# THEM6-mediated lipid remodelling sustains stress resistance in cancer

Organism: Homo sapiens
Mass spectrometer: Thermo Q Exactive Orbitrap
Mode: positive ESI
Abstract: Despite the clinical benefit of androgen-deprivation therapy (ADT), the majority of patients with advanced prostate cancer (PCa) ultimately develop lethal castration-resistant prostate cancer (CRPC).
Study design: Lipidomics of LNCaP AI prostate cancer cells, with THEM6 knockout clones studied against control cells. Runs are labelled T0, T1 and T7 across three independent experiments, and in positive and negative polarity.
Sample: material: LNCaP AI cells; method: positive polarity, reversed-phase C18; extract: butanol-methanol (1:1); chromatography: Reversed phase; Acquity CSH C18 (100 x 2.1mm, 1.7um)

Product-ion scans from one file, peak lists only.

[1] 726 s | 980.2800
# m/z intensità
73.0469 1964
91.0573 702
149.0450 1969
167.0557 1366
221.0846 2183
225.0432 2842
239.0949 4353
281.0512 1803
285.0096 944
295.1027 629
299.0619 10000
341.0173 1449
344.9771 670
355.0700 6533
359.0288 6880
369.1209 431
415.0374 2776
429.0891 4443
503.1075 1133

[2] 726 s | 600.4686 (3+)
# m/z intensità
133.0857 1519
177.1123 1096
284.8889 1053
386.8383 2734
404.8478 10000
415.2546 2642
600.4691 472

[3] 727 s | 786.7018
# m/z intensità
88.1122 10000
117.9030 466
162.0845 547
379.1008 563
470.2310 522
610.0425 598
622.6868 547

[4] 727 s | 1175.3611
# m/z intensità
234.9259 431
237.0792 10000
238.0800 2302
311.1000 807
736.0396 439
1161.8505 516

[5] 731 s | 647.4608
# m/z intensità
100.9535 115
199.8408 122
441.2951 635
617.6162 132
647.4601 10000

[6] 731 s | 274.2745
# m/z intensità
274.2743 10000

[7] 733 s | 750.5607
# m/z intensità
88.1122 10000
91.3746 1041

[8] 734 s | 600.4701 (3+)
# m/z intensità
133.0861 1864
177.1118 1097
284.8889 924
386.8367 2625
404.8481 10000
415.2527 3245
600.4690 409
1477.7875 432

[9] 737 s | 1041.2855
# m/z intensità
73.0470 3450
149.0448 1779
167.0556 1263
221.0829 1750
225.0437 1146
239.0959 3562
240.0955 1367
274.3405 1018
281.0508 1672
299.0614 6606
300.0628 1704
355.0715 10000
356.0695 4910
359.0301 4138
369.8307 1069
415.0344 1853
429.0876 1573
543.3739 936
723.0981 1057
839.5398 1111
869.6544 1107
895.2973 1079

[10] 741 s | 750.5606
# m/z intensità
88.1122 10000

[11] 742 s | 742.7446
# m/z intensità
73.1028 831
83.9250 848
105.8902 817
137.0488 906
139.9036 909
424.4916 1011
510.7678 5107
528.7784 10000
544.4886 1042
546.7908 8213

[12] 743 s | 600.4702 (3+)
# m/z intensità
133.0860 2083
177.1122 1000
284.8890 974
386.8379 3499
404.8478 10000
415.2548 3098
502.8269 491

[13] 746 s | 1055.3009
# m/z intensità
73.0469 2124
91.0576 651
149.0450 2167
167.0555 1647
221.0845 2690
225.0433 2717
226.0437 770
239.0952 5566
240.0967 1517
281.0511 1658
282.0525 811
285.0101 1716
299.0617 7554
300.0626 2834
355.0700 10000
356.0707 4849
359.0290 3984
360.0296 1600
415.0359 1422
416.0381 1272
429.0881 2159
430.0884 1233

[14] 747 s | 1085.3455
# m/z intensità
237.0793 10000
238.0794 2354

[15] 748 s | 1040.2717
# m/z intensità
270.2472 8130
385.8422 7686
432.0793 10000
519.5368 7686
996.6108 8833

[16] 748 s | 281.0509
# m/z intensità
73.0471 264
149.0237 483
150.0274 311
151.0297 193
221.0845 1898
239.0947 4133
265.0201 615
267.0003 557
281.0510 10000

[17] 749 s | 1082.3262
# m/z intensità
91.0200 7598
209.1460 10000
266.1395 7939
292.2534 8794
307.1731 8091
435.3224 9038
1066.0266 9663

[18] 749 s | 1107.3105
# m/z intensità
82.7984 6172
107.1601 6704
137.5350 6655
584.1603 10000

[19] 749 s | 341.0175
# m/z intensità
73.0470 5420
91.0575 2256
281.0510 2448
299.0618 10000
324.9863 1710
341.0175 3174

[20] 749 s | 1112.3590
# m/z intensità
79.9932 7095
102.9331 6743
191.1673 7769
197.9287 8091
376.1851 9150
422.8324 10000
467.8857 9531
1073.1588 8857

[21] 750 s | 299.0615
# m/z intensità
139.0653 176
168.1021 145
186.9999 190
281.0509 2281
299.0617 10000

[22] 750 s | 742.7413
# m/z intensità
73.9327 701
354.2502 704
502.6873 689
510.7688 1294
528.7770 10000
546.7905 5430

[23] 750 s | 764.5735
# m/z intensità
68.9415 641
102.1280 10000
309.2797 773
329.0069 814
377.3250 829
424.3468 816
441.8859 784
600.2979 1115
630.7250 1037

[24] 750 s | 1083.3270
# m/z intensità
86.9239 7583
218.1056 8223
463.6759 9180
917.9838 10000
967.1350 8779

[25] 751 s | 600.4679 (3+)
# m/z intensità
133.0860 2499
177.1120 1309
284.8900 615
382.8677 403
386.8365 3230
404.8481 10000
415.2534 3240
600.4728 1197

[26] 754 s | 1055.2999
# m/z intensità
73.0467 2087
149.0448 2068
167.0556 1318
221.0846 2314
222.0856 737
225.0426 2808
239.0951 5752
240.0956 1376
281.0498 1580
285.0098 1539
295.1035 859
299.0617 8003
300.0623 2576
341.0177 942
355.0699 10000
356.0701 4421
359.0286 3899
360.0294 1406
415.0374 2164
416.0374 958
429.0890 2313
430.0902 1328

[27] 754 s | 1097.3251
# m/z intensità
385.7982 7495
518.6840 7808
676.3984 8682
834.5516 9634
839.6612 10000

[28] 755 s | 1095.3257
# m/z intensità
192.9998 8833
252.0981 9048
271.2521 8169
365.1881 8760
413.9631 9688
415.8798 8853
663.3777 9302
791.8436 9512
1017.9047 10000

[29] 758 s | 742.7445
# m/z intensità
86.8739 723
237.0135 643
510.7656 4502
528.7768 10000
546.7897 6040
656.9551 754

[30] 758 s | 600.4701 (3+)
# m/z intensità
133.0861 1805
177.1122 914
386.8370 3000
404.8480 10000
415.2555 3660

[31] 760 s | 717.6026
# m/z intensità
60.0041 836
63.9513 699
67.0595 777
94.8772 784
276.0609 967
293.8914 832
717.6008 10000

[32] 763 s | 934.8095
# m/z intensità
70.8993 1785
87.9615 1775
161.9981 1732
401.8544 1892
515.3405 1934
601.5181 8945
603.5295 10000

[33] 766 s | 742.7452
# m/z intensità
66.0874 716
291.6839 817
404.4056 897
465.8588 839
510.7689 4927
528.7779 10000
546.7908 7900
637.0610 864

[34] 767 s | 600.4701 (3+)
# m/z intensità
133.0860 1775
177.1122 931
386.8378 2795
404.8478 10000
415.2531 2491
502.8284 491
600.4709 865

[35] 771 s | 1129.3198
# m/z intensità
91.0575 867
149.0452 2852
167.0555 1667
221.0843 3103
225.0434 3784
226.0432 908
239.0948 6816
240.0954 1565
281.0525 1013
285.0096 1838
295.1042 786
299.0619 7539
300.0637 2373
341.0192 1023
355.0699 10000
356.0711 4890
359.0285 7339
360.0280 2202
415.0368 1903
416.0374 1537
429.0887 4209
430.0889 2515

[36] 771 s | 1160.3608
# m/z intensità
237.0795 10000
237.1023 438
238.0800 2344
239.0776 1322

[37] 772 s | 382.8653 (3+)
# m/z intensità
142.9483 950
164.9302 6587
244.8964 551
262.9068 1711
266.8784 4575
284.8891 10000
360.0300 504
364.8557 565

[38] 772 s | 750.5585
# m/z intensità
88.1122 10000

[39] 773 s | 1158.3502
# m/z intensità
203.8067 454
237.0794 10000
257.8046 429
402.4831 462
495.3290 409

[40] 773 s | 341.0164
# m/z intensità
73.0470 5869
91.0575 2581
281.0511 2549
299.0619 10000
324.9867 2693
341.0179 3831

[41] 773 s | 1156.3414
# m/z intensità
89.3668 4023
91.3758 10000
116.2668 4392
145.3435 4543
174.0885 4788
207.7122 5415
439.5551 5352
682.5259 5732

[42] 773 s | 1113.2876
# m/z intensità
105.8467 7432
106.8516 8628
176.9856 8320
266.9417 9321
371.3055 8823
605.0991 9189
700.9150 10000
758.7504 9990

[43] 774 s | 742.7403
# m/z intensità
67.8933 658
265.2908 870
337.4162 853
425.9186 765
426.8304 1122
440.9544 968
510.7707 5317
528.7787 10000
546.7888 6416
584.3122 856

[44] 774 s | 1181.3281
# m/z intensità
91.3660 10000
103.7518 3943
141.2782 4131
147.8063 3708
213.6841 4048
241.5011 4036
274.1604 4409
720.4474 4211
1178.4867 5752

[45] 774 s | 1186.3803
# m/z intensità
210.0791 8086
210.9225 7749
260.0842 7520
523.5809 7944
598.1568 10000
714.6335 9224

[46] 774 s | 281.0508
# m/z intensità
149.0230 296
221.0838 2300
239.0950 5947
265.0197 647
266.9978 313
281.0511 10000

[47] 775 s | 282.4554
# m/z intensità
177.0885 10000
206.6577 943
207.0987 1198
222.0841 1731
240.0961 2628
265.2532 1810

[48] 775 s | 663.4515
# m/z intensità
439.2029 745
469.3473 511
495.2668 10000
551.3299 9839
607.3903 4565
663.4447 923

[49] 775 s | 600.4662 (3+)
# m/z intensità
133.0857 1621
177.1121 880
284.8904 426
386.8366 2742
404.8478 10000
415.2536 2947
600.4698 1137

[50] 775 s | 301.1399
# m/z intensità
83.9332 327
122.8508 301
211.9591 292
223.7863 288
301.1413 10000

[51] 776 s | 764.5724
# m/z intensità
66.0438 458
100.1230 601
102.1279 10000
316.2713 643
398.3773 710
449.4036 566
478.4686 618

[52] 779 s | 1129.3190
# m/z intensità
149.0449 2301
167.0559 1641
221.0847 2385
225.0429 4065
226.0437 1011
239.0951 6865
240.0959 1810
281.0518 1610
285.0106 1316
295.1042 1293
299.0617 8462
300.0622 2333
341.0159 1334
344.9778 749
355.0702 10000
356.0706 4998
359.0287 6904
360.0291 2732
415.0396 1542
416.0386 1208
429.0891 4536
430.0884 3052

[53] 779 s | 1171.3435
# m/z intensità
119.8437 7749
411.8535 7407
427.4583 8091
544.8085 7139
653.8666 10000
708.0345 8486

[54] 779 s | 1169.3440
# m/z intensità
125.9108 9937
259.2865 9673
366.3494 8105
620.7842 10000

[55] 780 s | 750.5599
# m/z intensità
88.1122 10000

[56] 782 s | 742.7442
# m/z intensità
55.9174 677
59.0494 792
426.8285 927
510.7689 3247
528.7781 10000
543.2379 703
546.7881 6948
591.0840 821
648.7155 981
657.1453 784

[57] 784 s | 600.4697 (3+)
# m/z intensità
133.0859 1788
177.1120 1066
284.8890 945
386.8369 3635
404.8477 10000
415.2533 2800
600.4722 1420

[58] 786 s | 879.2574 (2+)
# m/z intensità
149.0445 471
223.0640 2095
225.0431 620
281.0514 663
285.0106 2395
286.0091 464
297.0820 637
299.0617 4443
300.0635 659
301.0558 483
341.0192 482
355.0701 10000
356.0705 3342
357.0695 1583
359.0289 3223
360.0308 460
371.1018 1549
429.0919 1750
430.0970 562
506.0020 568
581.7478 443
1476.2549 596

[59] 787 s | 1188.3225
# m/z intensità
87.9639 893
149.0446 1692
167.0550 977
168.0260 919
221.0838 1819
223.0648 1115
225.0432 5225
239.0953 5615
256.1995 889
281.0515 1794
285.0086 1790
299.0623 10000
355.0703 8516
359.0301 7129
377.2814 941
415.0375 1913
422.6954 1283
429.0882 4324
459.0601 1123

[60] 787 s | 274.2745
# m/z intensità
91.3745 156
117.7881 100
248.7401 93
274.2742 10000

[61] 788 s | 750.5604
# m/z intensità
88.1122 10000

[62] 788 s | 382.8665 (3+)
# m/z intensità
142.9482 726
164.9302 6558
244.8963 652
262.9069 2001
266.8785 4482
284.8890 10000
346.8454 416
364.8550 505

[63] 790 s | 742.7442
# m/z intensità
52.0284 538
59.0495 1050
61.0297 557
87.9740 572
109.9182 571
426.8303 1077
465.7867 700
492.7585 797
510.7645 3823
528.7773 10000
546.7883 6743
